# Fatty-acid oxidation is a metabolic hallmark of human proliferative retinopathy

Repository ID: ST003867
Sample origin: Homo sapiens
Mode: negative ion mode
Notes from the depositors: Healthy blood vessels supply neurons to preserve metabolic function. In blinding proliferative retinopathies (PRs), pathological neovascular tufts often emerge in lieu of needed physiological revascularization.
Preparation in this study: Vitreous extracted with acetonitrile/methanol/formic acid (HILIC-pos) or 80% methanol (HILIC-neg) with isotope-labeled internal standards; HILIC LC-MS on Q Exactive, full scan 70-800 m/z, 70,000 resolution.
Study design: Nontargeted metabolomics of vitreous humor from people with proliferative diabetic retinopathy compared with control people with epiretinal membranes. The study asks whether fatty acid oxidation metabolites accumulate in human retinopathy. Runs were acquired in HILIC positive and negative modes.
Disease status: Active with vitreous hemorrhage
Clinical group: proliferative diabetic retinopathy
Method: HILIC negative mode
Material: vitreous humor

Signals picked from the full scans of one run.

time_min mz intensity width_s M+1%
2.75 175.050 2.2e5 8 -
2.76 471.267 9.1e5 4 31
2.76 321.211 2.4e5 3 -
2.76 323.190 3.6e5 4 20
2.76 292.946 1.7e5 14 -
2.76 227.202 1.6e5 18 -
2.76 100.533 1.5e5 7 -
2.77 307.195 2.5e5 4 15
2.78 212.086 5.2e5 48 -
2.78 102.056 4.8e5 2 -
2.78 254.961 2.4e5 25 -
2.78 246.995 2.1e5 42 -
2.79 212.061 2.4e5 5 -
2.79 383.120 1.6e5 7 -
2.79 330.998 2.3e5 19 -
2.80 127.001 6.4e5 2 -
2.80 142.020 1.4e6 7 -
2.80 102.056 8.4e5 1 -
2.80 293.179 1.7e6 3 17
2.81 177.040 1.3e6 6 -
2.81 119.017 8.4e5 39 -
2.81 127.001 7.1e5 1 -
2.81 141.011 2.9e5 4 -
2.81 286.046 1.4e5 9 -
2.82 187.109 1.9e5 6 -
2.83 146.966 2.3e5 7 -
2.83 205.054 2.2e5 22 -
2.83 196.994 3.6e5 40 -
2.83 351.094 2.9e5 8 -
2.83 214.079 2.6e5 14 -
2.83 250.108 1.9e5 28 -
2.84 279.164 5.0e5 4 16
2.84 117.001 2.4e5 23 -
2.84 201.989 2.1e5 13 -
2.84 194.053 3.9e5 26 -
2.84 220.065 2.5e5 13 -
2.84 71.014 2.2e5 4 -
2.84 212.061 1.8e5 2 -
2.84 256.236 1.6e5 23 -
2.84 143.035 1.5e5 3 -
2.85 201.026 2.9e5 39 -
2.86 211.065 4.4e5 43 -
2.86 326.128 1.9e5 8 -
2.86 99.006 8.2e5 5 -
2.86 212.065 5.5e5 23 -
2.86 195.051 2.9e5 38 -
2.87 416.270 2.7e5 13 -
2.87 365.110 1.8e5 8 -
2.87 89.024 1.6e6 2 -
2.87 132.067 2.1e5 7 -
2.87 291.102 1.9e5 9 -
2.87 120.425 1.4e5 6 -
2.88 141.011 4.8e5 4 -
2.88 71.014 2.1e5 2 -
2.88 211.010 1.9e5 11 -
2.89 314.128 1.5e5 6 -
2.89 233.046 1.7e5 7 -
2.89 459.312 1.7e5 9 33
2.90 196.059 1.4e6 8 -
2.90 271.085 1.2e6 38 -
2.90 184.059 6.0e5 7 7
2.90 160.912 4.6e5 58 -
2.90 175.036 2.1e5 4 -
2.90 334.144 1.8e5 9 -
2.90 136.991 1.6e5 16 -
2.90 250.145 1.4e6 3 14
2.90 158.912 4.7e5 42 -
2.90 390.255 3.3e5 11 -
2.90 175.035 2.3e5 8 -
2.90 190.999 1.4e5 3 -
2.91 141.011 7.5e5 4 -
2.91 465.305 6.2e5 3 34
2.91 257.070 4.2e5 7 -
2.91 432.265 1.9e5 12 -
2.91 406.250 1.9e5 7 -
2.91 339.200 1.8e5 5 -
2.91 168.064 1.8e5 7 -
2.91 306.149 1.4e5 10 -
2.92 493.318 2.9e5 12 29
2.92 414.254 2.7e5 14 14
2.92 434.300 2.6e5 13 -
2.92 391.238 1.6e5 5 -
2.92 100.497 2.1e5 7 -
2.93 182.044 1.5e5 4 -
2.93 278.062 1.5e5 7 -
2.94 116.072 1.5e6 1 -
2.94 325.185 3.0e5 4 14
2.94 119.035 2.2e5 9 -
2.94 289.073 1.6e5 11 -
2.94 127.051 6.1e5 4 -
2.94 85.027 1.8e5 6 -
2.94 109.004 1.3e5 2 -
2.95 89.024 1.3e6 4 -
2.95 420.265 1.6e5 6 -
2.95 265.039 1.5e5 2 -
2.96 475.307 2.3e5 9 -
2.96 148.999 1.4e5 5 -
2.96 139.979 1.4e5 2 -
2.96 178.072 1.3e5 3 -
2.96 176.984 5.8e5 21 -
2.96 209.055 1.9e5 5 -
2.97 311.169 3.5e5 4 -
2.97 267.091 2.3e5 27 -
2.97 112.986 1.6e5 3 -
2.97 141.011 1.2e6 3 -
2.97 229.054 7.6e5 3 -
2.97 130.087 4.3e5 12 -
2.97 178.087 2.5e5 22 -
2.97 497.313 1.8e5 6 -
2.97 116.072 1.1e6 9 -
2.97 253.075 3.9e5 22 -
2.97 202.052 3.4e5 4 -
2.97 263.107 1.6e5 12 -
2.98 508.317 2.9e5 11 41
2.98 492.286 2.5e5 10 -
2.98 261.127 1.5e5 3 -
2.98 174.059 2.9e5 17 -
2.98 435.276 2.8e5 7 -
2.98 481.318 2.6e5 7 -
2.98 175.051 1.9e5 2 -
2.98 209.073 1.6e5 17 -
2.98 510.296 1.6e5 4 -
2.99 537.343 2.9e5 11 -
2.99 141.028 2.3e5 4 -
2.99 216.031 2.2e5 4 -
2.99 551.359 2.0e5 8 -
2.99 526.346 1.9e5 8 -
2.99 141.070 1.7e5 7 -
2.99 105.989 1.5e5 9 -
2.99 408.284 3.2e5 13 -
2.99 71.014 1.7e5 4 -
3.00 208.069 6.6e5 66 -
3.00 231.050 2.7e5 5 -
3.00 360.115 2.2e5 5 -
3.00 312.050 3.4e5 5 -
3.00 246.981 2.2e5 8 -
3.01 374.131 2.2e5 4 -
3.01 232.043 1.7e5 4 -
3.01 476.056 1.5e5 4 -
3.01 617.350 1.4e5 3 -
3.01 149.047 4.0e5 4 -
3.01 506.302 2.0e5 9 -
3.01 235.017 1.5e5 13 -
3.01 150.040 2.9e5 5 -
3.02 299.117 6.2e5 21 -
3.02 448.260 1.3e5 2 -
3.02 208.073 1.0e6 75 -
3.02 439.307 1.6e5 6 -
3.02 581.371 1.6e5 8 -
3.03 394.054 2.4e5 4 -
3.04 86.000 2.4e5 3 -
3.04 209.066 5.2e5 57 -
3.04 213.023 1.9e5 2 -
3.04 116.972 1.4e5 2 -
3.04 225.080 3.5e5 20 -
3.04 303.005 2.5e5 8 -
3.04 289.081 2.0e5 4 -
3.04 328.985 1.4e5 2 -
3.05 499.328 3.6e5 8 -
3.05 190.051 2.8e5 4 -
3.05 141.006 2.8e5 3 -
3.05 266.067 2.4e5 4 -
3.05 204.981 2.4e5 3 -
3.05 331.000 1.8e5 6 -
3.05 235.112 1.9e5 16 -
3.05 381.009 1.7e5 2 -
3.05 243.033 1.6e5 1 -
3.06 218.080 2.8e5 4 -
3.06 367.159 1.5e5 2 -
3.06 173.093 4.6e5 7 -
3.06 339.050 1.4e5 3 -
3.06 182.021 1.4e5 4 -
3.07 212.002 1.2e6 4 -
3.07 337.311 3.2e5 4 20
3.07 239.129 2.8e5 3 -
3.07 112.986 2.1e5 2 -
3.07 450.074 1.8e5 1 -
3.07 83.011 1.8e5 7 -
3.07 329.082 2.3e5 2 -
3.07 368.071 1.5e5 4 -
3.07 71.014 1.4e5 2 -
3.08 147.045 7.7e5 5 15
3.08 207.078 2.3e5 3 -
3.08 255.096 1.8e5 2 -
3.08 182.082 1.4e5 6 -
3.08 492.084 5.1e5 6 22
3.08 232.059 2.7e5 4 -
3.08 482.302 2.1e5 3 -
3.08 495.304 1.7e5 2 -
3.08 114.025 1.3e5 2 -
3.08 328.078 1.1e6 5 -
3.08 201.022 2.3e5 3 -
3.08 390.159 2.2e5 3 -
3.08 385.008 2.1e5 9 -
3.08 376.144 2.1e5 4 -
3.08 227.039 2.1e5 3 -
3.09 410.081 8.1e5 5 18
3.09 130.051 6.2e5 5 -
3.09 212.055 3.7e5 4 -
3.09 574.088 2.9e5 3 -
3.09 327.233 2.1e5 3 -
3.09 209.073 1.9e5 4 -
3.09 275.101 3.4e5 4 -
3.10 206.997 2.4e5 3 -
3.10 286.104 1.9e5 2 -
3.10 303.233 1.6e5 5 -
3.10 207.064 1.3e5 3 -
3.11 135.031 4.2e5 5 -
3.11 156.028 2.5e5 3 -
3.11 142.049 2.4e5 4 -
3.11 273.098 1.4e5 3 -
3.11 554.372 1.5e5 2 -
3.12 252.047 1.1e6 6 -
3.12 169.017 2.9e5 20 -
3.12 210.036 1.6e5 4 -
3.12 199.070 4.9e5 5 -
3.12 292.039 2.1e5 3 -
3.13 190.006 3.5e5 3 -
3.13 314.128 3.1e5 7 -
3.13 79.957 2.4e5 3 -
3.13 662.064 2.2e5 4 -
3.13 144.024 1.7e5 9 -
3.13 540.354 1.5e5 2 -
3.13 334.050 1.5e6 6 10
3.13 281.249 1.3e6 5 23
3.13 188.007 6.2e5 4 -
3.13 365.268 4.1e5 6 -
3.13 374.043 2.4e5 5 -
3.13 298.037 2.1e5 1 -
3.13 417.056 1.7e5 2 -
3.13 152.986 1.7e5 3 -
3.14 269.010 8.9e5 4 -
3.14 498.056 6.6e5 6 20
3.14 580.060 3.6e5 7 -
3.14 363.252 2.5e5 3 -
3.14 269.248 2.2e5 5 -
3.14 110.119 2.0e5 2 -
3.14 447.271 1.5e5 3 -
3.14 199.007 4.1e5 4 -
3.14 300.112 2.6e5 3 -
3.14 456.045 2.2e5 6 -
3.15 107.050 9.0e5 3 -
3.15 189.011 6.7e5 4 -
3.15 142.023 4.6e5 5 -
3.15 117.001 1.5e5 3 -
3.15 416.053 1.1e6 7 -
3.15 279.233 3.5e5 4 -
3.15 280.976 2.6e5 3 -
3.15 217.018 2.2e5 2 -
3.17 224.057 4.0e5 4 -
3.17 141.031 1.8e5 3 -
3.17 489.284 1.6e5 2 -
3.18 141.070 3.4e5 10 -
3.18 236.093 2.9e5 4 -
3.18 195.051 2.1e5 4 -
3.18 337.236 7.5e5 5 -
3.18 253.217 4.1e5 4 -
3.18 132.067 3.5e5 7 -
3.18 339.050 2.1e5 1 -
3.18 259.119 1.7e5 3 -
3.18 205.160 1.5e5 3 -
3.19 256.236 7.2e5 6 -
3.19 435.276 2.0e5 3 -
3.19 416.270 1.4e5 2 -
3.19 157.012 1.3e5 3 -
3.19 192.981 5.0e5 4 -
3.19 419.239 3.1e5 3 -
3.19 317.021 2.6e5 7 -
3.19 216.981 1.4e5 2 -
3.20 501.242 1.7e5 2 -
3.20 467.012 1.6e5 3 -
3.20 141.029 3.9e5 8 -
3.20 241.217 3.7e5 5 -
3.20 385.008 2.3e5 8 -
3.21 190.966 2.0e5 2 -
3.21 338.240 1.8e5 4 -
3.21 183.052 2.3e5 3 -
3.21 230.013 2.2e5 1 -
3.21 218.997 1.5e5 3 -
3.21 212.089 1.4e5 4 -
3.21 485.024 1.4e5 3 -
3.21 254.961 1.4e5 6 -
3.21 420.265 1.3e5 2 -
3.22 168.078 2.7e5 4 -
3.22 592.029 1.4e5 4 -
3.22 141.071 4.0e5 21 -
3.22 215.093 2.0e5 2 -
3.22 220.065 1.5e5 4 -
3.22 82.003 1.9e5 4 -
3.22 119.035 1.7e5 3 -
3.23 188.003 5.1e5 3 -
3.23 635.043 1.8e5 1 -
3.23 116.972 1.6e5 3 -
3.23 442.271 1.5e5 2 -
3.23 271.061 2.7e5 4 -
3.24 216.033 2.6e5 3 -
3.24 404.126 2.0e5 2 -
3.24 263.107 1.4e5 3 -
3.24 257.046 8.3e5 35 -
3.24 322.123 8.2e5 4 20
3.24 227.202 5.0e5 6 -
3.24 246.981 2.9e5 3 -
3.24 209.074 1.7e5 2 -
3.25 428.023 3.8e5 19 -
3.25 136.991 3.1e5 5 -
3.25 537.343 2.7e5 6 -
3.25 171.027 1.6e5 4 -
3.25 299.006 2.4e5 2 -
3.25 175.983 2.2e5 1 -
3.26 399.024 1.8e5 3 -
3.26 293.176 2.9e5 5 -
3.26 185.082 1.6e5 2 -
3.27 467.302 2.6e5 6 -
3.27 305.041 2.2e5 2 -
3.27 94.030 1.4e5 4 -
3.27 277.028 1.2e6 30 -
3.27 209.004 9.0e5 49 -
3.27 434.300 1.6e5 2 -
3.28 214.082 2.7e5 3 -
3.28 140.998 1.9e5 3 -
3.28 367.089 2.3e5 3 -
3.28 277.181 2.1e5 2 -
3.28 605.041 2.0e5 2 -
3.28 449.093 1.4e5 2 -
3.29 291.007 1.4e6 43 -
3.29 455.014 6.7e5 20 -
3.29 235.112 2.3e5 2 -
3.29 83.011 1.8e5 1 -
3.29 285.086 8.1e5 6 -
3.29 87.009 1.9e5 2 -
3.29 413.003 1.6e5 4 -
3.29 537.016 5.0e5 21 9
3.30 225.024 4.9e5 45 -
3.30 110.976 3.4e5 4 -
3.30 673.030 3.1e5 15 -
3.30 619.022 2.9e5 11 -
3.30 214.079 2.5e5 3 -
3.30 307.068 2.4e5 2 -
3.30 169.017 2.8e5 2 -
3.30 461.291 1.4e5 4 -
3.30 278.032 1.4e5 4 -
3.31 331.000 2.0e5 3 -
3.31 142.012 1.4e5 4 -
3.31 375.065 3.4e5 4 -
3.31 475.307 2.1e5 2 -
3.32 161.987 4.3e5 4 -
3.32 457.069 2.6e5 3 -
3.32 249.976 2.5e5 5 -
3.32 283.029 1.5e5 4 -
3.32 346.019 4.4e5 19 -
3.32 293.062 3.4e5 4 -
3.32 554.372 1.6e5 2 -
3.32 449.092 1.5e5 2 -
3.33 410.988 4.4e5 13 -
3.33 592.029 2.0e5 1 -
3.33 178.088 1.8e5 5 -
3.33 374.014 1.6e5 8 -
3.33 552.035 1.2e6 19 -
3.33 523.037 3.5e5 23 -
3.33 510.025 2.3e5 15 -
3.33 399.024 1.7e5 3 -
3.33 141.028 5.6e5 11 -
3.33 165.042 4.7e5 4 -
3.33 305.041 2.4e5 4 -
3.33 82.003 2.0e5 1 -
3.33 406.249 1.6e5 3 -
3.34 286.105 2.6e5 1 -
3.34 143.991 2.2e5 18 -
3.34 456.017 1.7e5 2 -
3.34 715.042 1.2e6 16 -
3.34 359.032 8.1e5 27 -
3.34 492.990 4.4e5 8 -
3.34 468.286 4.1e5 6 -
3.35 656.999 3.8e5 11 -
3.35 361.050 2.0e5 3 -
3.35 270.102 1.5e5 2 -
3.35 272.089 1.5e5 2 -
3.36 373.011 1.0e6 24 -
3.36 199.170 2.5e5 7 -
3.36 509.022 1.5e6 21 -
3.36 214.079 2.4e5 2 -
3.36 463.013 1.6e5 9 -
3.36 567.028 3.6e5 8 -
3.37 731.036 2.5e5 13 -
3.37 649.033 2.1e5 8 -
3.37 254.961 1.4e5 3 -
3.37 279.046 1.9e5 2 -
3.37 443.052 1.8e5 3 -
3.38 197.043 1.6e6 6 -
3.38 591.026 8.9e5 19 -
3.38 155.002 6.6e5 46 -
3.38 201.026 2.8e5 5 -
3.38 278.154 1.7e5 2 -
3.38 739.003 2.6e5 4 -
3.38 116.043 2.4e5 1 -
3.39 241.069 1.9e5 2 -
3.39 581.371 1.6e5 3 -
3.39 441.034 6.0e5 20 -
3.40 389.031 6.2e5 19 -
3.40 553.037 3.1e5 4 -
